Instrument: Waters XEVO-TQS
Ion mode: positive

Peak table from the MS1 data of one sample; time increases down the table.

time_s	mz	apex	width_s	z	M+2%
142	217.057	4.7e6	67	-	-
142	222.244	3.5e6	41	-	-
142	294.536	3.3e6	35	-	-
144	563.764	9.6e6	10	-	-
144	170.759	3.3e6	29	-	-
144	181.261	3.3e6	10	-	-
144	160.706	3.2e6	29	-	-
144	163.203	2.6e6	18	-	-
146	608.451	1.8e7	10	-	-
146	608.707	1.3e7	10	-	-
146	608.899	1.2e7	12	-	-
146	226.854	8.2e6	16	-	-
146	293.640	4.5e6	41	-	-
146	180.045	4.2e6	16	-	-
146	180.365	3.7e6	14	-	-
146	239.149	3.6e6	39	-	-
146	180.301	3.6e6	16	-	-
146	223.140	3.6e6	29	-	-
146	223.012	3.4e6	16	-	-
146	177.227	3.3e6	18	-	-
146	194.325	3.1e6	39	-	-
148	226.662	1.3e7	10	-	-
148	226.790	1.0e7	6	-	-
148	265.850	6.5e6	12	-	-
148	87.892	4.3e6	137	-	-
148	283.075	3.6e6	18	-	-
148	170.695	3.0e6	12	-	-
148	219.234	3.0e6	20	-	-
148	267.195	2.6e6	10	-	-
150	608.195	2.2e7	10	-	-
150	608.387	2.2e7	8	-	-
150	607.939	2.1e7	10	-	-
150	608.003	1.9e7	10	-	-
150	608.131	1.8e7	10	-	-
150	608.067	1.8e7	8	-	-
150	608.259	1.8e7	14	-	-
150	608.515	1.8e7	12	-	-
150	608.579	1.7e7	10	-	-
150	608.323	1.7e7	14	-	-
150	608.835	1.4e7	8	-	-
150	608.963	1.3e7	8	-	-
150	608.771	1.2e7	10	-	-
150	324.823	3.4e6	20	-	-
150	326.743	3.4e6	18	-	-
150	326.936	2.9e6	31	-	-
150	218.978	2.5e6	18	-	-
150	283.331	2.4e6	22	-	-
152	236.139	2.3e7	75	-	-
152	235.947	2.3e7	63	-	-
152	235.819	2.2e7	94	-	-
152	236.331	1.9e7	33	-	-
152	236.203	1.9e7	65	-	-
152	236.395	1.0e7	59	-	-
152	159.041	1.0e7	8	-	-
152	236.459	9.5e6	14	-	-
152	158.848	9.5e6	8	-	-
152	159.105	8.7e6	12	-	-
152	159.169	8.1e6	12	-	-
152	159.233	7.8e6	10	-	-
152	158.784	7.5e6	8	-	-
152	158.912	7.1e6	10	-	-
152	158.720	6.7e6	12	-	-
152	236.523	6.1e6	51	-	-
152	149.883	3.6e6	77	-	-
152	327.064	3.2e6	24	-	-
152	117.864	3.2e6	37	-	-
152	181.838	3.1e6	16	-	-
154	235.755	2.1e7	92	-	-
154	236.011	2.0e7	80	-	-
154	235.691	1.9e7	94	-	-
154	236.075	1.9e7	92	-	-
154	235.883	1.9e7	90	-	-
154	236.267	1.7e7	49	-	-
154	236.587	6.1e6	27	-	-
154	234.474	4.8e6	108	-	-
154	236.844	4.1e6	14	-	-
156	235.499	1.5e7	92	-	-
156	237.740	5.6e6	84	-	-
156	222.116	4.2e6	20	-	-
156	311.184	3.3e6	16	-	-
156	222.436	3.2e6	29	-	-
156	235.051	3.1e6	63	-	-
158	653.009	1.3e7	10	-	-
158	651.921	1.2e7	14	-	-
158	237.164	5.0e6	55	-	-
158	237.356	4.7e6	39	-	-
158	161.218	3.9e6	69	-	-
158	237.100	3.8e6	43	-	-
158	182.350	3.4e6	14	-	-
158	327.000	3.1e6	27	-	-
158	237.228	3.0e6	16	-	-
158	327.384	3.0e6	10	-	-
158	238.444	2.7e6	16	-	-
160	295.689	3.6e6	24	-	-
160	357.221	3.3e6	16	-	-
160	88.341	2.8e6	10	-	-
160	114.277	2.8e6	14	-	-
160	177.355	2.5e6	12	-	-
162	294.472	4.0e6	18	-	-
162	118.056	3.0e6	47	-	-
162	148.538	2.8e6	10	-	-
162	292.551	2.5e6	12	-	-
164	325.079	5.3e6	16	-	-
164	161.410	3.2e6	29	-	-
164	234.666	2.6e6	18	-	-
166	696.286	1.3e7	10	-	-
166	695.966	1.2e7	8	-	-
166	696.158	1.2e7	10	-	-
166	696.478	1.2e7	10	-	-
166	311.312	3.9e6	12	-	-
166	114.085	3.2e6	33	-	-
166	198.807	2.3e6	14	-	-
168	295.753	2.5e6	33	-	-
168	310.992	2.5e6	10	-	-
168	117.736	2.4e6	35	-	-
170	362.856	9.2e6	12	-	-
170	362.984	9.1e6	6	-	-
170	221.924	3.1e6	18	-	-
170	148.282	3.0e6	33	-	-
170	193.812	2.6e6	27	-	-
172	740.075	6.6e6	10	-	-
172	281.154	3.6e6	24	-	-
172	114.149	3.5e6	41	-	-
172	278.144	2.2e6	18	-	-
174	194.261	3.2e6	116	-	-
176	278.337	5.6e6	37	-	-
176	74.443	4.0e6	22	-	-
176	741.228	3.6e6	10	-	-
176	235.179	3.6e6	31	-	-
176	741.164	3.4e6	10	-	-
176	128.942	3.3e6	12	-	-
176	199.127	3.2e6	16	-	-
176	123.051	3.1e6	37	-	-
176	99.548	2.9e6	29	-	-
176	123.307	2.8e6	12	-	-
176	139.189	2.5e6	14	-	-
178	74.315	7.1e6	16	-	-
178	740.587	5.9e6	12	-	-
178	73.803	4.9e6	157	-	-
178	177.547	4.4e6	20	-	-
178	171.464	4.2e6	77	-	-
178	88.405	4.2e6	20	-	-
178	194.901	3.9e6	18	-	-
178	237.420	3.6e6	10	-	-
178	281.346	3.5e6	114	-	-
178	176.971	3.5e6	24	-	-
178	123.179	3.3e6	27	-	-
178	170.695	3.3e6	108	-	-
178	171.528	3.2e6	77	-	-
178	324.951	3.2e6	49	-	-
178	199.191	3.0e6	14	-	-
178	87.764	2.8e6	63	-	-
178	128.878	2.8e6	41	-	-
178	219.234	2.8e6	27	-	-
178	160.642	2.7e6	33	-	-
178	158.912	2.2e6	14	-	-
180	182.030	2.1e7	10	-	-
180	182.158	2.1e7	10	-	-
180	182.222	1.9e7	10	-	-
180	181.966	1.8e7	12	-	-
180	181.902	1.6e7	10	-	-
180	182.286	1.4e7	12	-	-
180	181.838	1.4e7	14	-	-
180	182.606	1.2e7	10	-	-
180	181.646	7.3e6	10	-	-
180	88.277	4.7e6	51	-	-
180	88.149	4.7e6	122	-	-
180	160.834	4.4e6	55	-	-
180	122.474	4.4e6	31	-	-
180	183.182	4.1e6	10	-	-
180	161.026	4.0e6	104	-	-
180	171.400	3.8e6	39	-	-
180	183.246	3.6e6	14	-	-
180	195.029	3.6e6	43	-	-
180	122.987	3.4e6	22	-	-
180	177.355	3.2e6	16	-	-
180	144.056	3.2e6	14	-	-
180	194.069	3.0e6	20	-	-
180	114.213	3.0e6	24	-	-
180	194.325	2.9e6	51	-	-
180	161.346	2.9e6	8	-	-
180	195.285	2.8e6	29	-	-
180	235.243	2.8e6	51	-	-
180	150.331	2.7e6	20	-	-
180	183.311	2.7e6	16	-	-
180	122.859	2.6e6	14	-	-
180	123.115	2.4e6	43	-	-
180	128.750	2.4e6	12	-	-
180	311.120	2.3e6	22	-	-
183	182.414	1.9e7	10	-	-
183	182.350	1.8e7	10	-	-
183	182.094	1.7e7	12	-	-
183	182.478	1.6e7	10	-	-
183	182.542	1.4e7	8	-	-
183	181.774	1.3e7	12	-	-
183	181.710	1.1e7	12	-	-
183	182.670	8.1e6	10	-	-
183	182.734	5.8e6	12	-	-
183	178.508	5.1e6	75	-	-
183	118.120	4.8e6	41	-	-
